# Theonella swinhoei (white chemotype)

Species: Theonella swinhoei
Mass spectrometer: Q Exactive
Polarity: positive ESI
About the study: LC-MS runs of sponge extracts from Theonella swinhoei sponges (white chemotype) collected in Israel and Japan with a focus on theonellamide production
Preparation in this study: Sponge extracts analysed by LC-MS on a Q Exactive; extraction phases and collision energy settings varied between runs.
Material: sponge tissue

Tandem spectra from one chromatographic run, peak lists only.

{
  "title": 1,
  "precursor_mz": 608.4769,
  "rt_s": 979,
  "peaks": [[564.488, 999], [565.492, 507], [505.415, 349], [608.478, 158], [506.419, 149], [566.495, 119], [170.092, 97], [186.124, 84], [184.074, 83], [114.066, 34], [439.393, 32], [507.419, 27], [60.082, 22], [138.022, 22]]
}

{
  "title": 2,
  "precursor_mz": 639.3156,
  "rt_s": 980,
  "peaks": [[639.316, 999], [566.287, 363], [637.302, 345], [565.280, 264], [567.290, 145], [596.421, 143], [579.295, 90], [597.431, 72], [578.437, 68], [184.073, 65], [534.448, 64], [578.287, 59], [594.412, 46], [580.294, 44]]
}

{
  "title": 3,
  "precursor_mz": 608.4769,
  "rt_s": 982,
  "peaks": [[564.488, 999], [565.491, 422], [505.414, 320], [608.478, 190], [506.417, 140], [170.092, 121], [566.494, 92], [184.073, 81], [186.124, 61], [439.394, 33], [507.421, 31], [606.450, 21], [60.081, 20], [591.261, 15]]
}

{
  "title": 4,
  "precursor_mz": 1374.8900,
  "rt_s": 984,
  "peaks": [[1372.892, 999], [1371.891, 325], [1374.897, 283], [223.169, 92], [263.200, 49], [123.081, 39], [691.439, 37], [107.086, 34], [1088.653, 33], [95.086, 29], [692.440, 28], [125.096, 27], [97.065, 26], [183.139, 25]]
}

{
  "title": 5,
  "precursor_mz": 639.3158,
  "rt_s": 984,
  "peaks": [[639.317, 999], [566.286, 405], [565.280, 307], [567.290, 145], [596.420, 87], [579.293, 65], [439.394, 53], [597.424, 48], [184.073, 29], [568.296, 25], [611.287, 16], [598.433, 15], [580.299, 15], [118.086, 14]]
}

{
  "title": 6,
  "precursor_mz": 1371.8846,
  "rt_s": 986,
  "peaks": [[1371.888, 999], [691.438, 45], [1087.652, 37], [703.437, 35], [1088.656, 30], [495.328, 21], [692.443, 18], [704.439, 17], [481.312, 11], [899.549, 10], [677.424, 10], [1089.664, 9], [913.559, 8], [1158.736, 8]]
}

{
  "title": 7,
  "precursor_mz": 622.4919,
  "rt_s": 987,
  "peaks": [[578.504, 999], [579.507, 484], [519.430, 367], [520.434, 171], [580.510, 105], [184.073, 77], [521.437, 41], [186.123, 35], [439.395, 35], [186.087, 34], [581.516, 21], [563.421, 12], [138.022, 11]]
}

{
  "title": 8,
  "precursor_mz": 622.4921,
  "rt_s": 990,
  "peaks": [[578.504, 999], [579.507, 476], [519.430, 338], [520.433, 147], [580.511, 88], [184.073, 68], [186.123, 31], [622.483, 27], [439.392, 24], [521.436, 21], [92.105, 19], [186.087, 17], [535.422, 11]]
}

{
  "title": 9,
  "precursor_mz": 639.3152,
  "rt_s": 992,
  "peaks": [[639.317, 999], [566.286, 322], [565.281, 269], [567.292, 132], [637.302, 50], [579.295, 39], [493.258, 28], [596.421, 25], [568.294, 22], [494.263, 17], [580.302, 16], [578.439, 15], [597.426, 15], [184.073, 14]]
}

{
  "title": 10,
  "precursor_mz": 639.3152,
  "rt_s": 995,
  "peaks": [[639.317, 999], [566.287, 377], [565.281, 286], [567.291, 146], [579.297, 44], [568.297, 38], [493.259, 30], [596.422, 26], [494.262, 23], [611.284, 22], [580.300, 21], [439.393, 14], [593.276, 14], [92.113, 10]]
}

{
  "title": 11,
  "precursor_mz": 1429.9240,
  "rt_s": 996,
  "peaks": [[1429.931, 999], [717.453, 47], [495.329, 43], [735.467, 42], [1367.929, 37], [1368.938, 37], [673.464, 37], [1145.694, 34], [1146.696, 24], [718.458, 19], [736.464, 18], [1372.866, 17], [1371.883, 17], [1369.928, 14]]
}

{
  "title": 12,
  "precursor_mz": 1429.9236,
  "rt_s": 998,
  "peaks": [[1429.932, 999], [717.455, 74], [735.464, 56], [495.329, 55], [673.464, 55], [1145.693, 52], [1367.942, 42], [718.455, 41], [1368.936, 40], [1146.702, 36], [736.466, 27], [674.468, 23], [1369.930, 21], [496.332, 17]]
}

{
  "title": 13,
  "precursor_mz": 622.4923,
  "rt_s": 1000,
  "peaks": [[578.504, 999], [579.508, 519], [519.431, 370], [520.433, 145], [580.511, 132], [184.074, 45], [580.396, 42], [186.124, 40], [521.439, 32], [581.400, 19], [563.422, 18], [581.512, 17], [185.098, 14], [186.088, 14]]
}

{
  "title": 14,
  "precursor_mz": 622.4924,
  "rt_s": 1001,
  "peaks": [[578.504, 999], [579.507, 502], [519.430, 373], [520.433, 159], [580.511, 93], [184.073, 50], [580.397, 32], [521.437, 27], [186.123, 19], [622.490, 18], [605.276, 14], [439.394, 14], [73.029, 13], [563.422, 13]]
}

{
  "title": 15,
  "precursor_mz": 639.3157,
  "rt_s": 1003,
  "peaks": [[639.317, 999], [566.287, 314], [565.280, 273], [567.290, 119], [579.294, 41], [637.302, 29], [596.417, 24], [568.297, 22], [493.261, 19], [611.283, 17], [494.263, 16], [534.449, 15], [580.300, 15], [118.086, 12]]
}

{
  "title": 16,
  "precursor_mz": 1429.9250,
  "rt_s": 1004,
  "peaks": [[1429.935, 999], [495.328, 147], [717.455, 133], [1368.930, 120], [673.463, 111], [718.457, 110], [1146.697, 108], [735.464, 98], [736.468, 83], [1369.930, 82], [674.468, 73], [1145.692, 65], [496.331, 58], [1147.701, 52]]
}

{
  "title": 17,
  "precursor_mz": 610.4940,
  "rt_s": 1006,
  "peaks": [[591.260, 999], [531.239, 735], [610.493, 641], [592.263, 528], [559.234, 390], [532.242, 338], [564.489, 279], [560.237, 175], [515.244, 172], [186.124, 169], [565.493, 146], [593.266, 125], [568.430, 118], [550.257, 108]]
}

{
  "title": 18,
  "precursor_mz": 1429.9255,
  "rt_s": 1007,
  "peaks": [[1429.930, 999], [717.454, 43], [1145.694, 39], [1367.931, 37], [735.463, 35], [1368.935, 33], [1146.694, 28], [673.464, 28], [495.329, 27], [223.169, 21], [718.457, 15], [957.585, 14], [736.465, 12], [1189.797, 12]]
}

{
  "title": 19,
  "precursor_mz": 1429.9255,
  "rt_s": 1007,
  "peaks": [[1429.930, 999], [717.453, 51], [673.464, 45], [1145.695, 44], [735.464, 44], [495.328, 40], [1367.930, 40], [1368.935, 37], [1146.695, 34], [718.457, 25], [736.467, 18], [1369.933, 18], [957.589, 17], [674.468, 16]]
}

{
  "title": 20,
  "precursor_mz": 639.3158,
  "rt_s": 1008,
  "peaks": [[639.317, 999], [566.287, 391], [565.280, 322], [567.291, 141], [596.417, 60], [579.296, 51], [568.298, 35], [493.258, 28], [439.393, 25], [580.298, 20], [597.430, 19], [118.086, 18], [611.287, 16], [202.119, 16]]
}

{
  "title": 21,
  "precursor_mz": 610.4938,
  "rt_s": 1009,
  "peaks": [[591.260, 999], [610.493, 752], [531.239, 738], [592.263, 663], [532.242, 478], [559.234, 408], [560.236, 272], [593.264, 199], [186.124, 169], [515.244, 166], [568.429, 132], [550.255, 127], [565.492, 118], [533.245, 108]]
}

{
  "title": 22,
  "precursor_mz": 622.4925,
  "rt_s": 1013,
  "peaks": [[578.504, 999], [579.507, 475], [519.430, 335], [520.434, 148], [580.510, 107], [184.073, 37], [521.437, 26], [186.123, 24], [580.398, 22], [563.420, 13], [605.273, 12], [140.082, 12]]
}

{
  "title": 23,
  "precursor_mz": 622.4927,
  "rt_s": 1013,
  "peaks": [[578.504, 999], [579.507, 488], [519.431, 376], [520.433, 166], [580.511, 122], [186.123, 36], [521.437, 34], [184.073, 28], [580.400, 24], [581.508, 18], [535.428, 16], [140.082, 14], [563.422, 12], [439.393, 11]]
}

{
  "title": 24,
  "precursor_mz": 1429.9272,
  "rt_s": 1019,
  "peaks": [[1429.930, 999], [1427.920, 69], [717.454, 56], [495.328, 42], [735.463, 41], [1367.922, 36], [673.463, 34], [1368.930, 30], [718.459, 29], [1145.685, 26], [1146.696, 25], [1369.930, 21], [736.464, 19], [957.591, 15]]
}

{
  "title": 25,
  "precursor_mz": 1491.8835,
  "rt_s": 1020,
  "peaks": [[1491.886, 999], [1393.911, 514], [1394.911, 513], [1395.913, 260], [1474.878, 200], [1473.872, 197], [1475.883, 106], [717.452, 102], [1376.917, 91], [1396.917, 87], [1456.873, 72], [1375.908, 70], [1442.845, 68], [1207.649, 67]]
}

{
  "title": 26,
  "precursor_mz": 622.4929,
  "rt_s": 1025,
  "peaks": [[578.504, 999], [579.507, 486], [519.430, 357], [520.433, 150], [580.510, 102], [184.073, 26], [521.438, 22], [186.123, 18], [622.487, 17], [580.398, 16], [563.423, 14], [299.175, 11]]
}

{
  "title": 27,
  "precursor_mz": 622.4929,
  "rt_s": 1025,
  "peaks": [[578.504, 999], [579.507, 496], [519.430, 359], [520.434, 166], [580.510, 119], [521.438, 34], [186.123, 26], [184.074, 26], [535.424, 19], [299.174, 18], [580.399, 16], [563.420, 16], [581.514, 15]]
}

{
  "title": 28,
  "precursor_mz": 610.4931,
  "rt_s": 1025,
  "peaks": [[610.493, 999], [186.124, 246], [591.259, 177], [531.239, 143], [114.066, 99], [592.263, 97], [564.488, 94], [559.233, 64], [532.241, 63], [565.493, 52], [568.429, 46], [505.415, 43], [560.238, 39], [593.266, 30]]
}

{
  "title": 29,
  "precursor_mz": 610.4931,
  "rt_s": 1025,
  "peaks": [[610.493, 999], [186.123, 257], [591.259, 138], [114.066, 122], [531.238, 109], [592.262, 92], [559.233, 60], [568.427, 58], [532.241, 56], [185.098, 50], [160.004, 49], [565.491, 44], [188.067, 35], [560.237, 33]]
}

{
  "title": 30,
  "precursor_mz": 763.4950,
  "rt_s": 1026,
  "peaks": [[763.494, 999], [513.341, 247], [86.097, 91], [184.073, 86], [466.415, 72], [92.113, 64], [514.340, 60], [137.913, 19], [643.115, 19], [483.352, 18], [320.943, 17]]
}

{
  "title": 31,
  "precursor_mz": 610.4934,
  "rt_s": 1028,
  "peaks": [[610.494, 999], [186.123, 287], [114.066, 161], [160.004, 89], [568.429, 60], [185.098, 50], [592.264, 40], [569.432, 38], [187.127, 37], [538.437, 37], [188.067, 34], [532.243, 30], [560.236, 16], [593.265, 16]]
}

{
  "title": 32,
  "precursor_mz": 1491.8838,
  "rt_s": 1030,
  "peaks": [[1491.886, 999], [1394.911, 602], [1393.911, 559], [1395.914, 370], [1474.881, 240], [1473.875, 200], [1475.881, 144], [717.454, 131], [1396.919, 112], [1376.909, 84], [1442.851, 81], [1441.852, 80], [1208.652, 76], [1456.847, 70]]
}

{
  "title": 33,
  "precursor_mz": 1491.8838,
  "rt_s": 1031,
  "peaks": [[1491.886, 999], [1394.911, 517], [1393.911, 474], [1395.914, 268], [1474.883, 184], [1473.873, 178], [1475.879, 109], [717.452, 96], [1396.910, 91], [1375.896, 78], [1376.907, 73], [1442.849, 71], [1441.859, 66], [1207.651, 65]]
}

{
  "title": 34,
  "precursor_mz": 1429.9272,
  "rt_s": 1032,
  "peaks": [[1429.928, 999], [1427.914, 380], [717.457, 55], [735.460, 40], [495.329, 40], [733.452, 33], [1145.698, 31], [1426.929, 22], [673.466, 20], [1143.677, 20], [736.469, 12], [1427.558, 12], [223.170, 11], [107.086, 11]]
}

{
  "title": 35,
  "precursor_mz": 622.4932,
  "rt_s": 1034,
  "peaks": [[578.504, 999], [579.507, 610], [519.431, 434], [520.434, 237], [580.511, 162], [582.408, 145], [186.123, 48], [521.438, 47], [622.501, 34], [184.073, 28], [439.393, 28], [188.066, 22], [581.516, 21], [92.105, 21]]
}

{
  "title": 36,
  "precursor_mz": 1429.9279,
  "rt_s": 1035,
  "peaks": [[1429.927, 999], [1427.926, 113], [717.452, 62], [735.466, 45], [495.332, 42], [1368.943, 25], [673.461, 20], [1145.700, 15], [223.169, 14], [718.458, 14], [496.338, 12], [958.591, 12], [957.585, 11], [263.201, 11]]
}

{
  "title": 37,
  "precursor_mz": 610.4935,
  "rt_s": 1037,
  "peaks": [[610.494, 999], [186.124, 237], [114.066, 96], [564.488, 46], [538.436, 27], [565.494, 27], [568.432, 22], [187.127, 21], [505.414, 19], [608.482, 18], [185.098, 11], [591.259, 10], [539.440, 9], [531.238, 9]]
}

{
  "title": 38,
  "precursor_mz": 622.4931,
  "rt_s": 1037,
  "peaks": [[578.504, 999], [579.507, 488], [519.430, 349], [520.434, 144], [580.511, 108], [622.500, 33], [186.124, 26], [521.437, 23], [184.073, 21], [535.426, 15], [563.423, 14], [620.593, 13], [73.029, 10]]
}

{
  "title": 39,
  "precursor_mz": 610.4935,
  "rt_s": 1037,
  "peaks": [[610.493, 999], [186.123, 261], [114.066, 114], [538.435, 30], [187.127, 30], [568.429, 26], [185.098, 24], [160.004, 24], [565.490, 20], [188.066, 14], [539.441, 12], [566.491, 10], [506.418, 10], [591.260, 10]]
}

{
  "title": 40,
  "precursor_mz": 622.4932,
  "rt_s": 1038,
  "peaks": [[578.504, 999], [579.507, 521], [519.430, 367], [520.433, 151], [580.510, 117], [186.123, 41], [622.500, 39], [521.436, 37], [184.073, 24], [535.426, 18], [563.419, 18], [581.513, 16], [114.066, 11], [257.225, 10]]
}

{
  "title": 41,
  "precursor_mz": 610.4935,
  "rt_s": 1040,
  "peaks": [[610.494, 999], [186.124, 304], [114.066, 152], [160.004, 42], [538.436, 37], [187.127, 36], [568.427, 23], [185.099, 22], [188.066, 21], [539.441, 15], [569.431, 10], [115.070, 5]]
}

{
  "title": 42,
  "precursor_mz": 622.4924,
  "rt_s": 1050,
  "peaks": [[578.504, 999], [579.508, 481], [519.431, 339], [520.433, 156], [580.511, 106], [622.499, 68], [186.124, 59], [521.439, 24], [620.595, 22], [184.074, 21], [563.423, 17], [73.029, 16]]
}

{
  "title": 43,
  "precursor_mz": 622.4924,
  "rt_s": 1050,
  "peaks": [[578.504, 999], [579.507, 541], [519.430, 391], [520.434, 160], [580.510, 120], [186.124, 57], [521.438, 28], [114.066, 26], [563.424, 24], [184.073, 20], [581.516, 17], [172.108, 16], [535.428, 16], [439.391, 13]]
}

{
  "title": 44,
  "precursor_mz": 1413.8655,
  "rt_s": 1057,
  "peaks": [[1411.921, 999], [717.461, 204], [1129.661, 150], [733.432, 137], [1130.659, 66], [718.453, 66], [941.546, 58], [223.170, 56], [734.429, 54], [1127.700, 44], [263.201, 42], [942.566, 41], [1305.672, 41], [123.081, 35]]
}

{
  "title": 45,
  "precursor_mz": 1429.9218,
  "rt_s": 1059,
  "peaks": [[1429.926, 999], [1427.917, 433], [717.454, 62], [495.327, 48], [735.469, 36], [733.453, 34], [1145.697, 24], [734.457, 23], [1143.680, 23], [1144.688, 20], [1146.706, 20], [718.463, 19], [223.170, 16], [957.586, 16]]
}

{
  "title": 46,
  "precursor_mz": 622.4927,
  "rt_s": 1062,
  "peaks": [[578.504, 999], [579.507, 506], [519.431, 370], [520.434, 144], [580.510, 102], [622.497, 89], [186.124, 29], [521.435, 27], [184.073, 26], [620.601, 19], [140.081, 16], [563.424, 16], [535.421, 15], [73.029, 14]]
}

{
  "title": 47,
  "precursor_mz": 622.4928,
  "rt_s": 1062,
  "peaks": [[578.504, 999], [579.507, 505], [519.431, 391], [520.434, 161], [580.511, 124], [622.498, 83], [521.438, 35], [186.124, 33], [184.074, 25], [581.515, 19], [563.423, 17], [535.422, 15], [257.227, 14], [140.082, 13]]
}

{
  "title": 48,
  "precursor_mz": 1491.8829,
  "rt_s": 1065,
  "peaks": [[1491.885, 999], [1393.910, 482], [1394.911, 433], [1395.913, 166], [1474.881, 163], [1473.874, 156], [1441.843, 83], [717.451, 78], [1375.902, 68], [1376.895, 63], [1442.857, 61], [1475.885, 54], [1207.662, 53], [1456.869, 49]]
}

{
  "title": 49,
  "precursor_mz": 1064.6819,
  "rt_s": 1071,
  "peaks": [[593.275, 999], [594.278, 486], [595.282, 104], [472.414, 24], [74.061, 20], [539.238, 16], [92.105, 15], [533.255, 12]]
}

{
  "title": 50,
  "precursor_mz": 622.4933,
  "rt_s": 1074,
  "peaks": [[578.504, 999], [579.507, 496], [519.430, 350], [622.495, 222], [520.433, 163], [580.510, 116], [184.074, 38], [133.086, 37], [89.060, 31], [73.029, 30], [521.439, 30], [576.452, 29], [620.594, 28], [184.108, 28]]
}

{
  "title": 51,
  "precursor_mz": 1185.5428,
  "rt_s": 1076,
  "peaks": [[593.275, 999], [594.278, 528], [595.281, 130], [596.284, 22], [533.254, 21], [534.256, 12]]
}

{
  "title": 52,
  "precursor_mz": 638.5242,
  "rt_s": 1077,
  "peaks": [[186.124, 999], [552.273, 270], [114.066, 267], [453.409, 229], [638.529, 187], [187.127, 98], [553.276, 89], [454.411, 68], [579.261, 44], [578.286, 38], [202.119, 37], [551.261, 34], [607.257, 28], [594.414, 24]]
}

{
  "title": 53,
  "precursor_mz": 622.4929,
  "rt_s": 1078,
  "peaks": [[578.505, 999], [579.508, 532], [519.430, 373], [622.496, 287], [520.435, 149], [580.510, 118], [186.124, 54], [576.453, 48], [593.241, 43], [184.073, 37], [257.227, 35], [184.108, 34], [140.082, 34], [439.393, 34]]
}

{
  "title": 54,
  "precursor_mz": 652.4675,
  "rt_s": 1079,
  "peaks": [[536.421, 999], [537.424, 444], [573.249, 333], [574.254, 162], [112.051, 137], [650.476, 113], [633.269, 85], [538.428, 80], [592.153, 53], [575.258, 49], [634.273, 46], [601.244, 41], [564.450, 39], [594.149, 32]]
}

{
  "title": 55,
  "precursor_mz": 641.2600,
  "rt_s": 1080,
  "peaks": [[186.124, 999], [114.066, 318], [608.262, 277], [639.285, 223], [187.127, 214], [454.412, 202], [552.275, 184], [453.409, 174], [639.531, 169], [553.279, 114], [202.118, 92], [609.264, 89], [638.524, 76], [593.240, 70]]
}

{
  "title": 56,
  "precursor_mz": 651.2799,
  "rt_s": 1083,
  "peaks": [[536.420, 999], [573.249, 712], [574.252, 347], [537.424, 345], [633.269, 194], [601.245, 107], [112.051, 104], [592.154, 97], [634.273, 88], [575.254, 70], [602.243, 55], [593.155, 35], [635.277, 27], [651.280, 21]]
}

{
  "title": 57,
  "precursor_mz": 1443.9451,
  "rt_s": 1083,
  "peaks": [[1443.946, 999], [735.464, 262], [731.470, 127], [736.468, 107], [732.475, 47], [1207.807, 43], [513.340, 36], [1208.809, 36], [953.599, 35], [223.169, 28], [1441.938, 23], [954.592, 22], [263.201, 21], [495.332, 18]]
}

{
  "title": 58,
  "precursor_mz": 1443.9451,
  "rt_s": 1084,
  "peaks": [[1443.946, 999], [735.465, 277], [731.469, 162], [736.468, 134], [732.474, 71], [1207.807, 47], [513.341, 42], [953.598, 36], [223.169, 36], [954.601, 33], [737.470, 30], [495.328, 29], [1208.808, 29], [733.480, 22]]
}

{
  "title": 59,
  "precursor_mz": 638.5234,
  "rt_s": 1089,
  "peaks": [[186.123, 999], [114.066, 261], [453.408, 221], [638.528, 182], [559.270, 133], [578.288, 86], [187.127, 82], [454.413, 79], [619.290, 69], [560.272, 58], [425.375, 35], [620.294, 33], [579.289, 29], [564.273, 28]]
}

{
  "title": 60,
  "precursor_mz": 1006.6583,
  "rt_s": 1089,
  "peaks": [[635.247, 999], [415.176, 863], [321.133, 817], [487.196, 798], [377.195, 782], [471.238, 599], [525.249, 544], [469.185, 537], [581.312, 402], [543.262, 394], [527.304, 338], [219.174, 330], [636.251, 327], [563.229, 312]]
}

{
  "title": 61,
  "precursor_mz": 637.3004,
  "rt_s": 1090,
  "peaks": [[186.124, 999], [637.301, 477], [453.409, 244], [559.270, 223], [114.066, 216], [619.290, 145], [560.272, 99], [578.288, 99], [187.128, 69], [454.412, 65], [620.296, 59], [579.290, 46], [561.281, 45], [564.272, 34]]
}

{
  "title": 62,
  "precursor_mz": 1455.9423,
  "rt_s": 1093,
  "peaks": [[1455.949, 999], [761.481, 55], [717.454, 41], [1453.966, 38], [495.329, 33], [1172.713, 30], [1171.707, 29], [223.169, 22], [762.485, 22], [718.456, 18], [983.610, 15], [263.202, 10], [1173.720, 10], [496.335, 9]]
}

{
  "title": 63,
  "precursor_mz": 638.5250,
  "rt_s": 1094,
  "peaks": [[186.124, 999], [559.270, 310], [114.066, 249], [453.408, 233], [560.273, 187], [638.529, 165], [619.291, 156], [620.293, 113], [187.127, 105], [454.412, 90], [578.288, 86], [561.279, 73], [579.291, 54], [564.273, 51]]
}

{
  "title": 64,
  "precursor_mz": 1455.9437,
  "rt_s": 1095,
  "peaks": [[1455.949, 999], [761.480, 71], [717.454, 55], [495.330, 53], [1172.721, 38], [762.482, 36], [1171.709, 36], [718.458, 32], [983.606, 16], [1173.716, 15], [496.334, 14], [984.605, 13], [763.492, 9], [1241.795, 9]]
}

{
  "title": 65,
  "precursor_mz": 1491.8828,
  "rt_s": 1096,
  "peaks": [[1491.887, 999], [1393.912, 593], [1394.912, 519], [1395.905, 202], [1474.873, 183], [1473.871, 167], [717.452, 90], [1375.911, 85], [1441.849, 77], [1456.879, 69], [1475.879, 67], [1442.847, 62], [1207.664, 62], [1376.896, 55]]
}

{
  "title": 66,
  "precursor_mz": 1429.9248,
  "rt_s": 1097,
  "peaks": [[1429.926, 999], [1427.921, 595], [1426.946, 94], [717.454, 69], [733.445, 43], [495.329, 40], [735.467, 33], [718.458, 32], [1145.695, 29], [1143.688, 23], [1371.889, 20], [1144.679, 19], [734.453, 16], [1372.894, 15]]
}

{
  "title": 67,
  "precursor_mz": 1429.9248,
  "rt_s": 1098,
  "peaks": [[1429.927, 999], [1427.925, 212], [495.330, 55], [717.454, 51], [735.466, 50], [718.460, 43], [1145.696, 41], [1371.894, 33], [1372.895, 31], [733.453, 28], [1146.708, 25], [736.467, 20], [719.470, 18], [1144.692, 17]]
}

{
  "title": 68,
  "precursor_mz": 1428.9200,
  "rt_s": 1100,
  "peaks": [[1428.925, 999], [1426.940, 796], [1425.942, 256], [717.455, 98], [495.329, 58], [733.450, 56], [718.451, 54], [1371.887, 45], [735.465, 43], [223.169, 37], [1145.698, 36], [1143.695, 34], [731.465, 30], [1372.893, 29]]
}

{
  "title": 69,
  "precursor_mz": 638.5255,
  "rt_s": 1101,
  "peaks": [[559.271, 999], [186.124, 705], [619.291, 447], [560.273, 440], [620.294, 265], [114.066, 171], [638.524, 170], [587.265, 160], [453.409, 150], [561.277, 125], [588.268, 84], [621.299, 74], [578.287, 61], [454.412, 55]]
}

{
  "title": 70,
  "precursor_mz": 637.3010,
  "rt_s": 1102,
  "peaks": [[559.270, 999], [186.124, 524], [619.291, 498], [560.273, 404], [620.294, 237], [637.301, 213], [587.264, 145], [453.408, 125], [114.068, 114], [561.278, 87], [588.267, 69], [621.297, 56], [454.411, 44], [578.286, 44]]
}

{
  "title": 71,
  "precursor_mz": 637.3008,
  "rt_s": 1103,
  "peaks": [[559.270, 999], [186.124, 681], [619.291, 530], [560.273, 504], [620.294, 287], [637.302, 197], [587.265, 167], [114.066, 164], [453.409, 154], [561.276, 132], [588.267, 79], [621.296, 75], [454.410, 54], [187.127, 44]]
}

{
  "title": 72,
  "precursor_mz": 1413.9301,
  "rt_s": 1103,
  "peaks": [[1413.933, 999], [1411.922, 318], [717.454, 82], [719.469, 50], [495.328, 35], [718.456, 35], [1129.695, 23], [720.470, 20], [1130.700, 17], [1127.690, 17], [942.606, 14], [941.597, 13], [1128.680, 11], [496.335, 11]]
}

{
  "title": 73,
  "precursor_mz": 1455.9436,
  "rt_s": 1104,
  "peaks": [[1455.950, 999], [1453.967, 198], [717.455, 41], [761.479, 39], [1171.714, 30], [495.329, 24], [1172.713, 22], [718.456, 16], [983.607, 15], [762.482, 15], [1452.985, 14], [759.500, 12], [496.336, 8], [1173.727, 8]]
}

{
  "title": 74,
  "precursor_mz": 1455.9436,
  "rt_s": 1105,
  "peaks": [[1455.950, 999], [1453.969, 63], [761.480, 45], [717.453, 42], [1171.716, 34], [495.328, 34], [762.484, 23], [718.459, 23], [1172.716, 22], [983.601, 15], [1173.715, 12], [984.618, 9], [1241.790, 9], [1127.685, 7]]
}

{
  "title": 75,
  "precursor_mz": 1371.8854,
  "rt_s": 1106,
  "peaks": [[1371.890, 999], [717.454, 41], [677.423, 41], [1087.652, 35], [1088.652, 22], [495.328, 22], [718.461, 15], [678.430, 14], [899.549, 14], [1369.905, 11], [223.168, 10], [1359.901, 9], [1360.895, 9], [1157.727, 8]]
}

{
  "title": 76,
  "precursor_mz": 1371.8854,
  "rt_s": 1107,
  "peaks": [[1371.889, 999], [677.424, 54], [717.454, 53], [1087.653, 33], [495.330, 28], [1088.658, 27], [678.426, 21], [718.457, 18], [899.546, 15], [1157.721, 11], [1089.668, 10], [223.169, 9], [496.336, 8], [263.202, 7]]
}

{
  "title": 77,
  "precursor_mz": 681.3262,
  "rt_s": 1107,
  "peaks": [[594.319, 999], [595.323, 612], [596.326, 163], [681.327, 160], [635.285, 127], [593.314, 113], [621.307, 104], [636.289, 89], [575.265, 86], [493.259, 72], [565.281, 67], [576.268, 64], [521.293, 62], [622.310, 60]]
}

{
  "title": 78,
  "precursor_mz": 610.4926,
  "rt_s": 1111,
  "peaks": [[610.494, 999], [186.124, 307], [114.066, 141], [158.092, 64], [187.128, 29], [453.410, 27], [538.436, 26], [355.070, 18], [188.067, 16], [425.376, 15], [454.413, 13], [172.108, 12], [539.442, 12], [160.004, 11]]
}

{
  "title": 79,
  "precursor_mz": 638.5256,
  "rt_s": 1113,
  "peaks": [[186.124, 999], [559.271, 506], [638.525, 306], [453.409, 283], [114.066, 258], [560.273, 233], [619.291, 215], [620.293, 130], [454.415, 94], [202.119, 92], [187.127, 88], [587.265, 88], [561.273, 55], [588.264, 48]]
}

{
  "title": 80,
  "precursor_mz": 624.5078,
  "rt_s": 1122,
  "peaks": [[186.124, 999], [624.511, 403], [114.066, 257], [439.393, 152], [187.127, 84], [579.506, 71], [440.395, 61], [582.408, 43], [520.437, 41], [592.485, 26], [580.513, 21], [411.311, 21], [188.103, 20], [184.107, 18]]
}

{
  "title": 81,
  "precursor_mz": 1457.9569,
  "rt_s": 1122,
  "peaks": [[1457.963, 999], [1455.971, 385], [1454.973, 220], [763.499, 56], [1173.726, 37], [717.449, 36], [718.460, 31], [495.329, 27], [118.086, 27], [1174.734, 24], [764.506, 19], [760.509, 17], [985.625, 16], [1398.909, 8]]
}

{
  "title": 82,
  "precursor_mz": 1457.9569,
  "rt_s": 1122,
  "peaks": [[1457.963, 999], [1455.974, 109], [763.495, 56], [717.453, 44], [1173.743, 39], [495.331, 38], [764.500, 31], [1174.734, 27], [718.465, 22], [496.334, 20], [985.626, 10], [1398.932, 8], [118.087, 7], [1175.733, 6]]
}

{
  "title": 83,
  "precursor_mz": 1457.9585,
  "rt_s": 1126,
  "peaks": [[1457.963, 999], [763.497, 81], [717.455, 52], [1173.734, 46], [495.328, 42], [764.497, 38], [1174.734, 35], [718.461, 19], [1175.732, 17], [985.620, 14], [986.632, 7], [1189.789, 7], [479.267, 6], [496.333, 6]]
}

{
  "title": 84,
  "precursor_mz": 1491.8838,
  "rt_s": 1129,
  "peaks": [[1491.887, 999], [1393.911, 573], [1394.913, 522], [1473.873, 200], [1474.880, 170], [1395.900, 165], [1475.878, 86], [717.458, 81], [1376.905, 77], [1375.901, 62], [1456.874, 60], [699.449, 58], [1207.646, 52], [1441.853, 46]]
}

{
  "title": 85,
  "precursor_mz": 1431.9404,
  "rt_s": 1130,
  "peaks": [[1431.943, 999], [1429.937, 479], [709.450, 141], [1428.953, 77], [745.484, 66], [710.451, 52], [717.454, 39], [495.330, 33], [746.488, 30], [513.340, 28], [735.464, 25], [941.592, 25], [673.460, 23], [1181.785, 21]]
}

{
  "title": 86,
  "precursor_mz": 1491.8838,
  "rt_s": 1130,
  "peaks": [[1491.885, 999], [1394.912, 571], [1393.908, 544], [1395.907, 249], [1473.869, 207], [1474.883, 165], [717.448, 104], [1475.887, 86], [1396.914, 86], [1441.854, 75], [1375.903, 75], [1376.892, 70], [1208.664, 70], [1442.851, 65]]
}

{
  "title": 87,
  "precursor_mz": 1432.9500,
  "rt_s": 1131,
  "peaks": [[1432.947, 999], [1430.939, 486], [709.449, 208], [1429.942, 181], [745.483, 117], [710.452, 91], [746.489, 64], [941.595, 44], [513.339, 40], [495.331, 34], [1368.942, 30], [1181.796, 29], [1182.797, 26], [711.450, 25]]
}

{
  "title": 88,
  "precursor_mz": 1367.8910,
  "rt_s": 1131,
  "peaks": [[1367.894, 999], [691.440, 59], [1083.658, 28], [495.329, 27], [692.445, 26], [1084.665, 24], [699.448, 22], [223.170, 16], [895.554, 16], [842.517, 9], [1173.826, 8], [263.202, 8], [1154.730, 7], [700.449, 7]]
}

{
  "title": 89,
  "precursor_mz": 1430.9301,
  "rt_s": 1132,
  "peaks": [[1430.936, 999], [1428.951, 313], [709.449, 232], [1427.947, 115], [745.485, 109], [717.453, 71], [710.451, 65], [495.330, 65], [735.464, 52], [941.591, 50], [1181.782, 42], [673.460, 39], [1367.931, 39], [1368.943, 38]]
}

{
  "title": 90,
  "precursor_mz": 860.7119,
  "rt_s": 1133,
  "peaks": [[442.404, 999], [413.377, 360], [443.407, 354], [341.266, 129], [414.381, 99], [444.407, 73], [395.368, 72], [328.322, 35], [396.372, 20], [411.362, 18], [415.385, 14], [99.081, 13], [413.321, 11], [412.365, 11]]
}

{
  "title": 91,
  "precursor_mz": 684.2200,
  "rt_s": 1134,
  "peaks": [[622.199, 999], [624.198, 979], [623.203, 627], [625.202, 383], [643.286, 204], [118.086, 152], [626.201, 114], [494.152, 104], [522.137, 99], [496.152, 99], [644.289, 86], [359.028, 65], [521.138, 33], [523.138, 33]]
}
